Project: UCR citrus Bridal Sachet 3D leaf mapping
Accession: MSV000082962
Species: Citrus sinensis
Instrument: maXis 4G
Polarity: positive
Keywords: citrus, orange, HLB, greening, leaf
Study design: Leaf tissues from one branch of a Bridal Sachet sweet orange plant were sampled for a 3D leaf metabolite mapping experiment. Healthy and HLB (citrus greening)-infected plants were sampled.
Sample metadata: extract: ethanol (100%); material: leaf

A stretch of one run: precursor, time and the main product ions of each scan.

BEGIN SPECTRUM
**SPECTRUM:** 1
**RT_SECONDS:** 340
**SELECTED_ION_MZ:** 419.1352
> 297.0454 2
> 303.0500 2
> 313.0386 2
> 328.0612 4
> 329.0632 2
> 331.0475 4
> 343.0850 2
> 346.0656 4
> 347.0701 2
> 361.0920 12
> 362.0933 2
> 371.0799 3
> 374.0639 3
> 375.0647 2
> 386.0976 2
> 387.1130 2
> 389.0884 50
> 390.0912 10
> 391.0901 3
> 404.1143 9
> 405.1196 3
> 419.1364 100
END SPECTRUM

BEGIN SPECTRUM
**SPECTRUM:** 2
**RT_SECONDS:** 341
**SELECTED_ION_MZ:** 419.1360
> 303.0535 5
> 313.0335 3
> 328.0585 6
> 329.0616 3
> 331.0436 5
> 343.0795 4
> 346.0676 4
> 356.0577 1
> 361.0959 10
> 362.0978 2
> 371.0788 3
> 372.0827 1
> 374.0652 4
> 386.1048 3
> 389.0887 46
> 390.0926 8
> 391.0906 3
> 404.1131 16
> 405.1146 3
> 419.1358 100
END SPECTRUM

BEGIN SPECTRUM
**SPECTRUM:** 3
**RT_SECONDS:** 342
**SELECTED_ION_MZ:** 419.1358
> 246.0528 2
> 247.0366 1
> 258.0546 2
> 275.0545 2
> 276.1387 1
> 303.0587 2
> 328.0597 3
> 329.0644 1
> 331.0431 5
> 343.0866 2
> 346.0672 4
> 347.0753 2
> 361.0912 10
> 362.0838 1
> 371.0857 3
> 374.0592 2
> 386.1203 2
> 389.0883 35
> 389.6743 1
> 390.0927 8
> 391.0968 1
> 404.1136 12
> 405.1144 2
> 419.1348 100
END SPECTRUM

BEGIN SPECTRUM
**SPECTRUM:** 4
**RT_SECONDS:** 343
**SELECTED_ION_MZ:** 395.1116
> 134.9376 4
> 171.0288 4
> 181.0820 5
> 227.0854 6
> 251.1443 3
> 256.9780 3
> 287.2028 2
> 306.9672 4
> 320.8850 3
> 331.0454 2
> 353.1006 5
> 362.6839 3
> 363.0368 2
> 365.0672 45
> 365.6834 2
> 366.0767 5
> 366.4084 2
> 367.1748 2
> 379.3178 2
> 380.0903 10
> 389.2764 2
> 392.0066 2
> 393.1951 5
> 395.1137 100
END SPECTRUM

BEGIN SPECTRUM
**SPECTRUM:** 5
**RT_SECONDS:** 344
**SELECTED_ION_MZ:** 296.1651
> 80.9399 4
> 103.0442 5
> 105.0658 17
> 106.9751 5
> 131.0464 77
> 135.0775 92
> 136.0829 35
> 138.1606 3
> 166.1199 14
> 181.0536 3
> 192.9666 6
> 203.9319 4
> 231.0238 9
> 250.9473 7
> 271.9444 8
> 272.8618 5
> 277.1543 8
> 296.1664 100
END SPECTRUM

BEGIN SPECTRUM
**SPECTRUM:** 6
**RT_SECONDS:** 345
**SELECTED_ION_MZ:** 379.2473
> 165.9788 8
> 181.1226 7
> 197.0093 7
> 225.0200 6
> 253.0452 5
> 258.0281 7
> 260.7910 4
> 287.0591 7
> 297.0996 6
> 301.0997 6
> 314.0639 5
> 323.1338 6
> 335.9887 9
> 353.1043 6
> 354.0748 7
> 361.1293 6
> 377.0747 8
> 377.1133 17
> 377.1812 5
> 377.1997 6
> 379.2504 100
END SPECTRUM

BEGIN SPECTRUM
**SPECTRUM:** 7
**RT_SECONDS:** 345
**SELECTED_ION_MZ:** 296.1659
> 111.0569 4
> 131.0463 78
> 132.0503 10
> 135.0780 64
> 136.0441 3
> 136.0830 3
> 149.0182 2
> 162.0174 4
> 162.1383 2
> 164.1069 3
> 166.1201 37
> 167.1313 2
> 226.9657 3
> 245.9717 2
> 258.0399 3
> 264.0296 5
> 281.2134 2
> 292.0048 4
> 293.1400 3
> 294.1513 3
> 296.1658 100
END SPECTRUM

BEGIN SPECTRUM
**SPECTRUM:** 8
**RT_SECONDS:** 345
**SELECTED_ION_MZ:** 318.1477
> 107.0583 8
> 107.0842 14
> 135.0777 48
> 136.0817 5
> 139.1091 22
> 145.0607 8
> 163.0760 20
> 164.0776 11
> 167.1059 30
> 181.1238 8
> 209.1185 22
> 211.1292 5
> 237.0955 10
> 241.1435 30
> 242.1462 11
> 255.1254 9
> 261.1508 10
> 269.1424 100
> 270.1039 8
> 270.1451 10
> 318.1486 78
END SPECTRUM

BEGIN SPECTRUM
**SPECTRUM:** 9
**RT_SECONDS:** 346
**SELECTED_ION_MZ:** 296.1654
> 81.0666 5
> 103.0507 8
> 105.0652 11
> 111.1125 5
> 131.0474 34
> 131.1251 4
> 133.0566 6
> 135.0775 20
> 166.1191 16
> 204.9948 4
> 207.0377 6
> 214.9266 4
> 221.0065 5
> 221.1665 5
> 242.9035 3
> 249.0158 8
> 259.9934 7
> 261.2227 4
> 282.1273 7
> 284.0715 4
> 296.1664 100
END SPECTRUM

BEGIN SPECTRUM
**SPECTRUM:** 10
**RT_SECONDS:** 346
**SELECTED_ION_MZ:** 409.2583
> 105.0645 10
> 117.0885 9
> 124.1330 8
> 245.0488 10
> 288.1077 7
> 296.1656 6
> 307.0651 6
> 316.1292 7
> 318.9586 14
> 336.9435 7
> 357.1515 10
> 369.1907 8
> 380.9309 8
> 409.2593 100
END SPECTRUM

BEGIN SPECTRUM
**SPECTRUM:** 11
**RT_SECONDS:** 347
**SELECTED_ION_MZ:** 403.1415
> 101.0693 9
> 103.0701 12
> 173.1144 8
> 188.0996 17
> 240.0865 15
> 241.1558 14
> 255.1399 10
> 259.0500 14
> 280.1295 11
> 306.0710 10
> 327.0869 7
> 329.0464 10
> 329.1413 5
> 330.0739 9
> 356.7625 6
> 358.0727 16
> 362.1795 6
> 365.7946 5
> 373.0945 30
> 374.1036 11
> 383.9202 8
> 389.1241 8
> 401.1577 8
> 401.1818 9
> 401.2071 13
> 403.1406 100
END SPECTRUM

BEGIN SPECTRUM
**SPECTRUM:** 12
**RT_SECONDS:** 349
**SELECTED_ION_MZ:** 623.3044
> 279.1604 4
> 321.1993 4
> 323.1467 100
> 324.1509 18
> 325.1533 3
> 364.1127 3
> 621.4182 42
END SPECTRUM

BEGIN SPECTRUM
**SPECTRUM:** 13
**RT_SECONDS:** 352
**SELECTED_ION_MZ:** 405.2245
> 82.0638 7
> 193.0675 7
> 213.0798 7
> 229.1408 6
> 245.9726 9
> 266.1858 11
> 273.0897 7
> 293.1360 21
> 299.0604 9
> 299.1244 10
> 300.1127 7
> 329.1140 8
> 349.1701 4
> 358.8738 8
> 359.1341 7
> 367.1754 13
> 373.0679 15
> 373.0965 7
> 386.2064 18
> 387.1934 5
> 388.1106 9
> 390.2722 9
> 401.9833 6
> 402.0240 6
> 403.1457 22
> 405.2252 100
END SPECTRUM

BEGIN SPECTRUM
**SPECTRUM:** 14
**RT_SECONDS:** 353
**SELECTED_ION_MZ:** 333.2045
> 149.0622 4
> 187.0777 8
> 202.8615 5
> 205.0549 4
> 207.9889 6
> 247.1148 4
> 263.0020 4
> 267.0389 6
> 277.0895 10
> 331.2079 9
> 333.2029 100
END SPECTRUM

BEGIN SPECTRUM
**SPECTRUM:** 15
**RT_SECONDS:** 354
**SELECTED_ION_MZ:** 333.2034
> 105.0303 7
> 149.0599 13
> 163.0282 5
> 173.1321 6
> 179.1479 6
> 189.1083 8
> 215.1270 8
> 222.1973 11
> 230.9943 8
> 265.1308 6
> 272.0566 10
> 276.2016 8
> 289.1799 9
> 289.9185 5
> 331.1978 6
> 333.2061 100
END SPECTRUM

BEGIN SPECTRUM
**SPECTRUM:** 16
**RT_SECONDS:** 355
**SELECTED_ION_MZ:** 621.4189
> 89.0552 14
> 161.1274 7
> 176.9992 5
> 177.1122 9
> 243.0418 7
> 323.1458 77
> 324.1548 22
> 329.0947 7
> 359.0517 6
> 363.4218 6
> 367.1814 6
> 385.1286 7
> 390.1968 5
> 426.9880 7
> 445.2585 8
> 499.0511 8
> 503.2477 7
> 555.8278 7
> 560.2176 6
> 570.0946 9
> 573.1693 6
> 574.1866 6
> 575.1754 7
> 575.5719 9
> 594.7691 6
> 603.4189 11
> 605.3562 7
> 621.4274 100
END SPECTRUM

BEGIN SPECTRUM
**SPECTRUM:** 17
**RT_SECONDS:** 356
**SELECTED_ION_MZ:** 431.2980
> 95.0803 4
> 184.0711 3
> 235.1662 4
> 260.2254 4
> 269.8049 3
> 272.8789 3
> 288.9500 2
> 328.9029 6
> 330.0843 3
> 343.3728 5
> 344.8870 2
> 385.0974 3
> 391.0445 3
> 397.2015 5
> 418.2612 4
> 419.2182 3
> 429.2415 4
> 429.2904 12
> 431.3000 100
END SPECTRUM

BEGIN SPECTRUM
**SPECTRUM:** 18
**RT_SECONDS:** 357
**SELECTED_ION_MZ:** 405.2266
> 87.0399 3
> 111.0842 3
> 123.1139 5
> 151.0741 3
> 159.1156 4
> 165.0498 4
> 187.0286 7
> 215.0825 4
> 224.0412 4
> 224.9467 4
> 292.9052 5
> 317.0369 3
> 320.8143 5
> 323.1707 5
> 329.0696 4
> 331.1894 4
> 347.0684 5
> 349.1571 4
> 353.0784 4
> 357.0630 7
> 373.0934 5
> 375.1044 4
> 380.1912 4
> 383.1008 4
> 390.0934 11
> 397.1277 3
> 403.1394 8
> 405.2250 100
END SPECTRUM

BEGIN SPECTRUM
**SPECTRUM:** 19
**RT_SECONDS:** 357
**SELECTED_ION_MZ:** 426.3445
> 99.0762 16
> 101.0967 9
> 117.0844 27
> 123.0013 9
> 175.1335 25
> 178.1438 9
> 233.1894 10
> 234.1880 9
> 251.1775 9
> 300.1130 10
> 301.0715 16
> 302.0621 11
> 312.0650 25
> 316.0575 10
> 316.1668 10
> 329.0700 100
> 330.0733 82
> 331.0746 17
> 349.2065 9
> 351.2719 11
> 355.8699 12
> 359.1883 9
> 382.1390 11
> 400.8392 10
> 409.3205 31
> 410.3204 14
> 418.1743 12
> 426.3382 14
END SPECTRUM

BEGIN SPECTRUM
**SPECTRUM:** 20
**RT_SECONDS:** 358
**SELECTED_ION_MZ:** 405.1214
> 136.9433 1
> 151.0739 1
> 168.1994 2
> 178.0642 1
> 199.0236 1
> 206.1330 1
> 218.0891 1
> 268.1628 1
> 290.0376 1
> 301.0800 1
> 303.0139 1
> 314.0410 1
> 317.0159 2
> 329.0417 1
> 329.0783 1
> 332.0572 4
> 332.1081 1
> 347.0757 4
> 357.0614 8
> 358.0655 2
> 359.0755 2
> 364.1508 1
> 373.0917 3
> 375.0736 21
> 376.0779 3
> 390.0988 5
> 403.1428 4
> 405.1195 100
END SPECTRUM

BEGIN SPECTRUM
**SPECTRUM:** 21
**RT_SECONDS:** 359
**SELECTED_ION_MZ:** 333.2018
> 144.0873 7
> 149.0591 11
> 152.8870 7
> 227.1392 5
> 237.0294 4
> 253.8802 7
> 259.0361 6
> 287.0702 3
> 309.9002 4
> 314.1760 5
> 315.1943 5
> 330.9855 3
> 333.2038 100
END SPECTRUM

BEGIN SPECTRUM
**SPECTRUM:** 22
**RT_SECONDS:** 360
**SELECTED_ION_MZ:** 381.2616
> 153.1160 14
> 280.9993 9
> 287.0837 8
> 291.1945 8
> 292.1800 8
> 349.1947 10
> 363.2862 8
> 379.1834 9
> 379.2494 18
> 381.2666 100
END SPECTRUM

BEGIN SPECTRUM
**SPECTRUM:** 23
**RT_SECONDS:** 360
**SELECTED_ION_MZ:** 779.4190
> 134.1076 9
> 254.9733 11
> 259.1359 8
> 265.1420 9
> 303.0421 8
> 335.2591 8
> 384.1648 10
> 395.1046 7
> 409.2617 8
> 451.0215 9
> 469.2034 23
> 492.1592 8
> 551.2807 16
> 554.2999 9
> 559.1585 9
> 603.7280 10
> 620.3547 9
> 621.9388 8
> 645.3083 11
> 647.5249 8
> 681.0172 7
> 699.0168 10
> 709.0177 8
> 733.0529 9
> 739.2511 7
> 775.3754 7
> 777.3990 24
> 779.4133 100
END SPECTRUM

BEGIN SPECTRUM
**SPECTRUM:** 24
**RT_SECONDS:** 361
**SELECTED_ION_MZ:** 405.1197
> 97.0236 4
> 165.0533 4
> 175.0729 4
> 235.0825 3
> 261.0944 4
> 272.0237 5
> 273.0444 4
> 275.2014 6
> 279.0284 4
> 283.2715 4
> 285.1046 5
> 317.0481 5
> 319.1228 4
> 324.0538 4
> 331.0498 7
> 347.0791 12
> 350.4321 4
> 353.2402 3
> 354.0636 6
> 357.0060 4
> 357.0565 10
> 359.1208 5
> 361.0758 4
> 361.1719 5
> 373.0932 11
> 375.0685 13
> 403.1286 11
> 405.1194 100
END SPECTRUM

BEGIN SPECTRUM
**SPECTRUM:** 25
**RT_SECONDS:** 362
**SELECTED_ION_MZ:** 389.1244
> 163.0728 1
> 169.0124 1
> 197.0076 3
> 215.0178 1
> 316.0598 1
> 331.0778 1
> 341.0679 7
> 342.0667 1
> 343.0503 1
> 356.0882 2
> 359.0775 25
> 360.0796 4
> 361.0807 1
> 373.0918 2
> 374.0999 4
> 389.1242 100
END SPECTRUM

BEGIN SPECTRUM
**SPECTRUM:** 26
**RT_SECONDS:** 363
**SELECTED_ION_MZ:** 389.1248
> 163.0748 1
> 169.0114 2
> 197.0069 3
> 215.0204 1
> 316.0566 1
> 331.0826 1
> 341.0677 8
> 342.0728 1
> 343.0464 1
> 344.0527 1
> 356.0885 2
> 359.0782 27
> 360.0810 4
> 373.0919 2
> 374.1008 4
> 389.1249 100
END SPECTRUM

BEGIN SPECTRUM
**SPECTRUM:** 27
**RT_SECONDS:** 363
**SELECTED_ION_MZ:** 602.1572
> 133.0884 12
> 210.0355 19
> 212.0329 16
> 218.0605 13
> 232.0683 15
> 255.9584 16
> 287.0329 14
> 294.0553 17
> 323.1579 15
> 341.0818 15
> 359.0724 32
> 371.0161 11
> 372.9740 11
> 374.0954 11
> 389.1233 100
> 390.1275 33
> 401.0089 11
> 402.0244 16
> 405.0459 28
> 416.9746 12
> 451.0506 15
> 452.5250 16
> 476.0742 11
> 481.0834 29
> 548.6075 14
> 576.0334 13
> 576.1802 13
> 600.3192 12
END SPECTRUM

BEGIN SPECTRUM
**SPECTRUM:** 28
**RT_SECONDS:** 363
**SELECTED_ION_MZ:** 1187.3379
> 389.1273 6
> 411.1068 100
> 412.1137 18
> 799.2164 10
END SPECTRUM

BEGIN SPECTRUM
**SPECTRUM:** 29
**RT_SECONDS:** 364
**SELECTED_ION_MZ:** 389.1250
> 163.0736 1
> 169.0123 2
> 197.0086 2
> 215.0193 1
> 316.0587 1
> 327.0864 1
> 328.0973 1
> 331.0836 1
> 341.0671 8
> 342.0706 1
> 343.0536 1
> 344.0551 1
> 356.0912 2
> 359.0774 20
> 360.0822 4
> 373.0948 2
> 374.1008 3
> 375.1041 1
> 389.1253 100
END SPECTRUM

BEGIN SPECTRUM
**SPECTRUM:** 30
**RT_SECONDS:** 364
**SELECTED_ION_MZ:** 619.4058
> 87.0411 7
> 117.0920 7
> 133.0133 7
> 154.9851 6
> 163.1116 4
> 207.0455 7
> 233.1907 4
> 237.0792 4
> 269.1792 8
> 283.0208 10
> 310.9303 5
> 341.0645 4
> 363.9903 6
> 405.2383 5
> 452.1256 5
> 461.2808 5
> 464.1469 4
> 497.1480 5
> 518.2440 7
> 555.1639 4
> 583.2495 6
> 591.5598 7
> 615.4495 5
> 616.1719 4
> 616.4592 6
> 616.9907 6
> 617.3864 5
> 619.4030 100
END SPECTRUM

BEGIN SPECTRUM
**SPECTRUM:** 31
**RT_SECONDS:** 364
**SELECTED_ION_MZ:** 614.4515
> 89.0597 15
> 97.0600 15
> 101.0900 22
> 115.0668 18
> 117.0837 26
> 133.0590 22
> 173.1188 41
> 175.1328 45
> 217.0335 22
> 233.1744 31
> 291.2170 27
> 297.1335 14
> 315.1642 16
> 320.2924 14
> 365.2613 21
> 368.0490 23
> 405.3395 31
> 472.1364 23
> 477.5339 18
> 477.5663 18
> 503.6080 17
> 516.9540 18
> 519.1231 31
> 521.3679 19
> 535.5142 17
> 549.6743 31
> 609.6624 17
> 614.4470 100
END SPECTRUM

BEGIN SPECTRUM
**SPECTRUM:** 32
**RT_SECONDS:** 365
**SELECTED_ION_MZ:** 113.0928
> 93.0103 12
> 95.0848 13
> 113.0935 100
END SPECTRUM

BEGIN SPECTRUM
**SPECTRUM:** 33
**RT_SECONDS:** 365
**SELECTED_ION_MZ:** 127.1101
> 85.0601 7
> 93.0650 15
> 95.0820 91
> 111.1163 7
> 127.1106 100
END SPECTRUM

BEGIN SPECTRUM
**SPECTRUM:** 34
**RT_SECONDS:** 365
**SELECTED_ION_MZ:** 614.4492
> 95.0870 42
> 175.1574 36
> 247.1905 33
> 252.9629 26
> 267.9351 30
> 281.1263 27
> 290.9779 26
> 291.2176 36
> 309.2225 25
> 336.0849 25
> 376.9116 33
> 397.8428 38
> 402.7845 30
> 403.0146 33
> 415.1955 24
> 418.2856 24
> 421.0380 25
> 424.3100 24
> 446.0822 37
> 480.0301 31
> 481.3517 33
> 483.2447 30
> 508.9908 26
> 510.5056 26
> 577.8520 25
> 595.3225 24
> 597.4212 49
> 614.4504 100
END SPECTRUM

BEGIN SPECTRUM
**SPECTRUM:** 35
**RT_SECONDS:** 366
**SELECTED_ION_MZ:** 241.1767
> 81.0265 100
> 82.0314 5
> 83.0325 5
> 98.9071 7
> 110.0685 12
> 125.1333 5
> 128.0772 5
> 139.0688 65
> 140.0786 7
> 142.0557 12
> 143.0645 4
> 147.9888 4
> 149.0554 4
> 153.0919 9
> 157.0896 6
> 161.0439 5
> 168.1133 6
> 176.1168 4
> 178.9196 5
> 183.1314 29
> 225.1254 7
> 226.9944 5
> 241.1805 8
END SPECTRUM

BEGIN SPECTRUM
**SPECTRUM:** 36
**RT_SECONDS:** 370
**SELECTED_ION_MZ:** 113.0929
> 95.0815 28
> 100.9407 8
> 113.0937 100
END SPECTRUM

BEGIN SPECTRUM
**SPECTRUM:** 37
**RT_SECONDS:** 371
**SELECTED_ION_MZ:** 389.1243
> 160.1122 10
> 172.9470 13
> 175.0754 10
> 223.0413 11
> 230.8840 9
> 236.8995 10
> 264.9218 12
> 267.0594 10
> 285.0742 11
> 289.0966 8
> 289.9878 12
> 312.0734 12
> 321.1639 7
> 325.9456 8
> 327.1505 9
> 332.0823 11
> 333.0617 13
> 340.1587 9
> 341.0659 14
> 345.0534 8
> 351.0961 10
> 354.9620 8
> 356.0961 13
> 359.0776 34
> 360.0760 8
> 367.0007 10
> 373.1079 8
> 389.1279 100
END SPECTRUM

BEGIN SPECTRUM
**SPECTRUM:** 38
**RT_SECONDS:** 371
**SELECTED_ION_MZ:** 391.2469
> 230.0472 6
> 249.0805 3
> 273.0336 3
> 277.1866 5
> 284.0309 3
> 300.0294 4
> 311.0516 3
> 313.0730 3
> 313.1573 3
> 314.0714 3
> 326.0771 3
> 328.0800 4
> 331.0785 5
> 331.1481 4
> 341.0680 4
> 343.0385 3
> 345.1063 5
> 347.1598 3
> 356.0840 3
> 357.1939 4
> 359.0750 25
> 360.0450 3
> 360.0739 4
> 374.1070 5
> 375.1095 3
> 375.1788 3
> 389.1229 67
> 391.2454 100
END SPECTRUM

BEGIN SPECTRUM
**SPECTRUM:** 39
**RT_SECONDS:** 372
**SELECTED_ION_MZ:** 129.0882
> 79.0472 8
> 97.0606 38
> 111.0486 8
> 111.0782 44
> 112.0764 6
> 129.0891 100
END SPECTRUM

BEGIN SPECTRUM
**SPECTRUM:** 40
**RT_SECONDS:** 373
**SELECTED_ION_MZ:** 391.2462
> 197.0118 9
> 204.9620 7
> 217.0914 7
> 218.9519 12
> 243.0446 8
> 276.0720 9
> 278.9311 12
> 282.9006 12
> 299.0705 8
> 301.0303 7
> 313.0839 10
> 326.9759 9
> 327.0873 7
> 331.0937 7
> 332.0926 11
> 333.0858 9
> 341.0737 7
> 343.0792 10
> 355.9007 9
> 359.0739 29
> 360.0486 7
> 373.0950 9
> 374.1093 16
> 383.7815 12
> 389.0357 7
> 389.1258 100
> 389.1935 9
> 391.2458 74
END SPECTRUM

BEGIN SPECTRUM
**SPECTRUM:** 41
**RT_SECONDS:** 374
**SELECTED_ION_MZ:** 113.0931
> 93.0052 10
> 93.1290 4
> 95.0796 32
> 113.0927 100
END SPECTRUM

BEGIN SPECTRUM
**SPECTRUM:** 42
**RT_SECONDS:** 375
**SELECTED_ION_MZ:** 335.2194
> 134.9939 8
> 201.0456 8
> 217.1521 8
> 232.9644 6
> 243.0755 7
> 250.9400 8
> 260.1208 9
> 261.1360 10
> 261.9033 12
> 271.1654 7
> 277.2096 12
> 288.9641 10
> 289.1734 11
> 297.2484 6
> 304.8776 10
> 307.1261 10
> 332.9282 7
> 333.6616 11
> 335.2209 100
END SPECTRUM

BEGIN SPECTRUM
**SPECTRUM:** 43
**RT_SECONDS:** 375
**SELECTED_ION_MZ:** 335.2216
> 103.0389 67
> 121.0990 96
> 145.0464 67
> 149.0229 74
> 178.0597 70
> 214.9040 85
> 235.1717 100
> 239.1736 52
> 260.9972 74
> 271.1689 44
> 279.7241 52
> 289.1322 85
> 310.0043 74
> 333.2010 96
END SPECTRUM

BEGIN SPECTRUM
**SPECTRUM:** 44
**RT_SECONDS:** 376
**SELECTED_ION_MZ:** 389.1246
> 131.0063 8
> 138.0883 6
> 147.0429 6
> 197.0018 6
> 205.0399 7
> 207.0718 5
> 207.0955 5
> 223.9591 7
> 260.2105 5
> 266.0673 5
> 273.0327 7
> 290.0899 6
> 299.7332 6
> 304.9836 6
> 316.0450 5
> 326.0418 5
> 328.1043 5
> 332.0895 5
> 341.0671 7
> 352.2572 6
> 359.0717 10
> 360.0715 6
> 371.2191 9
> 373.0980 5
> 374.0953 6
> 383.1309 7
> 387.2128 7
> 389.1284 100
END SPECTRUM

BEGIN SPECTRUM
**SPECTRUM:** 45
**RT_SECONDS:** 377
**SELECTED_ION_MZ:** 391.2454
> 79.0478 3
> 132.9839 3
> 162.9911 4
> 168.0714 3
> 215.0956 3
> 250.1423 5
> 251.1169 3
> 267.0044 3
> 273.1299 3
> 280.0337 3
> 311.0906 4
> 316.0547 3
> 326.0675 3
> 328.0986 4
> 330.0785 4
> 331.0672 3
> 338.9246 3
> 341.0716 3
> 343.2040 4
> 355.0844 4
> 356.0870 6
> 357.0960 4
> 359.0803 12
> 374.1092 3
> 389.1243 29
> 389.2004 4
> 389.2240 5
> 391.2444 100
END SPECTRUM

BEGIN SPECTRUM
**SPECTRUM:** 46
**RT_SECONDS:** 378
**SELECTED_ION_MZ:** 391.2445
> 128.9496 4
> 163.0724 6
> 225.0307 4
> 233.1207 7
> 273.0828 5
> 275.1549 3
> 286.9633 6
> 313.0824 3
> 317.0573 3
> 331.0820 9
> 331.9310 3
> 333.2112 6
> 341.0617 10
> 342.0670 7
> 342.0958 5
> 352.0919 5
> 355.3422 3
> 359.0787 16
> 359.1099 7
> 360.0756 10
> 371.0618 3
> 371.2399 6
> 372.2289 4
> 374.0989 4
> 384.9377 4
> 389.0810 7
> 389.1259 83
> 391.2479 100
END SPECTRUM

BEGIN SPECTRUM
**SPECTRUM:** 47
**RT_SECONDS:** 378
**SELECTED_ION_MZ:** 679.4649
> 149.0104 4
> 286.8269 4
> 309.2204 3
> 341.1945 3
> 349.2579 3
> 353.2659 5
> 353.9267 4
> 355.0033 4
> 379.0760 3
> 444.1295 4
> 447.2728 3
> 449.7065 4
> 481.0907 6
> 495.2002 3
> 513.6095 5
> 519.3214 4
> 559.3817 4
> 569.0160 5
> 591.4968 5
> 606.1513 3
> 615.1738 3
> 619.3864 4
> 636.3165 4
> 659.4646 4
> 660.4805 5
> 667.9226 5
> 675.5211 3
> 679.4639 100
END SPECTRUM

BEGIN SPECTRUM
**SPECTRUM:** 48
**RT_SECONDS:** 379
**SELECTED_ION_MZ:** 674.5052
> 115.0682 19
> 117.0895 100
> 175.1148 17
> 175.1356 63
> 193.1154 22
> 232.1575 18
> 233.1753 61
> 258.0757 18
> 288.0519 15
> 291.1907 32
> 346.0445 17
> 359.9407 30
> 377.2508 27
> 421.1111 21
> 426.3182 22
> 464.8191 17
> 497.9247 18
> 545.2180 18
> 565.9476 22
> 570.8236 26
> 622.4563 26
> 627.3756 24
> 653.1469 17
> 657.4817 55
> 657.9927 19
> 658.4766 34
> 671.3090 18
> 674.4990 87
END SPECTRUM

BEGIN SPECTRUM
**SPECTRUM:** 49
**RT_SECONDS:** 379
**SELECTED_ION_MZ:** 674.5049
> 99.0744 23
> 115.0355 12
> 117.0883 46
> 118.0948 13
> 131.0550 14
> 132.0719 15
> 175.1311 27
> 233.1677 18
> 234.1801 13
> 292.2270 16
> 315.1899 19
> 349.2573 19
> 350.2591 21
> 367.2782 18
> 382.8263 16
> 442.1317 19
> 450.0436 14
> 475.3623 16
> 483.3668 19
> 502.8735 14
> 536.7993 16
> 550.3951 12
> 558.7016 13
> 559.3095 15
> 584.9554 16
> 657.4747 35
> 658.4841 29
> 674.5098 100
END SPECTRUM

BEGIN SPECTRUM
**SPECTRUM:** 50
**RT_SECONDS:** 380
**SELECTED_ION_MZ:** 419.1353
> 181.1013 5
> 247.0876 7
> 274.9529 5
> 284.1277 4
> 284.9825 6
> 285.0446 6
> 297.0324 5
> 303.0424 6
> 305.0615 4
> 315.0212 5
> 315.9871 10
> 317.2196 7
> 327.0471 6
> 328.0297 4
> 329.0720 7
> 331.1202 6
> 346.0713 8
> 359.0744 6
> 361.0956 9
> 368.9025 5
> 371.0707 10
> 389.0922 57
> 389.1972 5
> 390.0800 15
> 391.1082 4
> 403.1319 5
> 404.1222 9
> 419.1370 100
END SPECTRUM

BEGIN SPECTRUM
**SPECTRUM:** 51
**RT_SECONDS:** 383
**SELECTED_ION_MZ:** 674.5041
> 97.0618 12
> 109.1000 11
> 117.0851 15
> 117.0979 17
> 142.9436 13
> 175.1337 16
> 175.1580 15
> 213.1129 18
> 230.8886 16
> 231.1475 11
> 233.1738 30
> 291.2194 37
> 328.1384 11
> 337.2060 13
> 341.1243 13
> 390.0883 20
> 411.1791 17
> 426.3156 13
> 444.9819 12
> 447.2859 15
> 485.1633 17
> 539.0483 13
> 571.0417 14
> 587.7224 13
> 624.3531 11
> 657.4791 37
> 663.7817 17
> 674.5123 100
END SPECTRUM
